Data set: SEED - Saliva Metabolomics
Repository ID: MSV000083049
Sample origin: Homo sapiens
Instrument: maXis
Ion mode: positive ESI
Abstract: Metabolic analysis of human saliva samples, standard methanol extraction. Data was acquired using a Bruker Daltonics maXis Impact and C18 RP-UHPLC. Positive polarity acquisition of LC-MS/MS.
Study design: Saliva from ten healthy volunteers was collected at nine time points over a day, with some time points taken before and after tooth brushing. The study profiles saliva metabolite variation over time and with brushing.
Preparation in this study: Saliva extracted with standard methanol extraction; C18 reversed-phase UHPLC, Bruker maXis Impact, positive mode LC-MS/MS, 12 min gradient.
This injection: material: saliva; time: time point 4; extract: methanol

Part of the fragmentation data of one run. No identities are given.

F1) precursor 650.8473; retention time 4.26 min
strong (>30%): 201.122 230.113 337.222
medium (5-30%): 70.066 120.081 155.081 173.129 195.112 213.087 231.117 245.126 279.132 292.164 300.191 365.218 376.185 389.218 473.238

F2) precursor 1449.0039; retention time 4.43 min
strong (>30%): 535.284 729.388 730.391
medium (5-30%): 341.181 420.222 438.233 439.235 536.287 614.326 615.327 632.335 633.339 731.393 876.455 877.457 1258.992 1259.326 1259.658

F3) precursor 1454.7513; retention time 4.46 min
strong (>30%): 535.285 729.389 730.392
medium (5-30%): 438.233 439.236 536.288 614.326 615.328 632.337 633.340 731.394 876.456 877.458 1258.993 1259.328 1259.660 1454.755
weak (<5%): 1449.007

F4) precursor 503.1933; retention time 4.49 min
strong (>30%): 422.169 422.669
medium (5-30%): 85.029 127.038 147.116 200.044 201.005 213.007 219.017 243.018 261.025 263.058 272.065 279.039 363.060 399.165 417.191 423.170

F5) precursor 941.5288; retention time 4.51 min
strong (>30%): 136.075 181.097 292.128 421.170 441.305 941.529
medium (5-30%): 169.134 197.128 211.143 231.170 275.102 293.132 422.173 730.373 730.948 731.448 825.950 882.991

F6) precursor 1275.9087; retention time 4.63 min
strong (>30%): 438.233 535.285 696.367 729.388 730.391 1121.584 1121.919 1122.251
medium (5-30%): 195.112 536.289 614.329 632.337 697.373 1018.525 1024.522 1057.217 1121.246 1122.587

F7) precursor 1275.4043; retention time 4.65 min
strong (>30%): 195.113 438.233 535.285 632.338 696.367 697.371 729.390 730.393 1024.523 1121.586 1121.917 1122.251 1122.584
medium (5-30%): 126.055 1018.528 1056.880 1057.216 1121.252

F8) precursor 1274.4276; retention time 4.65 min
strong (>30%): 438.233 535.284 632.337 696.368 697.372 729.389 730.391 1121.248 1121.584 1121.918 1122.253
medium (5-30%): 126.056 195.113 536.290 614.328 1018.530 1024.524 1056.882

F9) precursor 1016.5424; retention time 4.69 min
strong (>30%): 120.081 136.075
medium (5-30%): 86.097 110.071 129.103 155.081 159.079 201.124 212.104 226.119 251.104 279.097 302.097 325.186 612.784 718.331 774.875 775.370

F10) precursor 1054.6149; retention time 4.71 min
strong (>30%): 136.076 199.180 227.175 292.131 421.172 441.306 518.296 647.337 1054.615
medium (5-30%): 86.097 181.096 211.145 231.171 258.107 534.251 619.342 939.037 956.541

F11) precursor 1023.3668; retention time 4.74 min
strong (>30%): 120.080 136.076
medium (5-30%): 86.097 110.072 129.066 129.102 159.090 199.180 201.123 212.106 297.191 302.098 325.184 612.783 718.325 718.830 774.872 775.378

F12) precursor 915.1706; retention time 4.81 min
strong (>30%): 120.082 136.076 227.101 326.171 340.162 342.181 453.241 475.220 583.322 638.349 653.359
medium (5-30%): 199.107 226.117 455.262 472.290 584.324 654.368 908.484
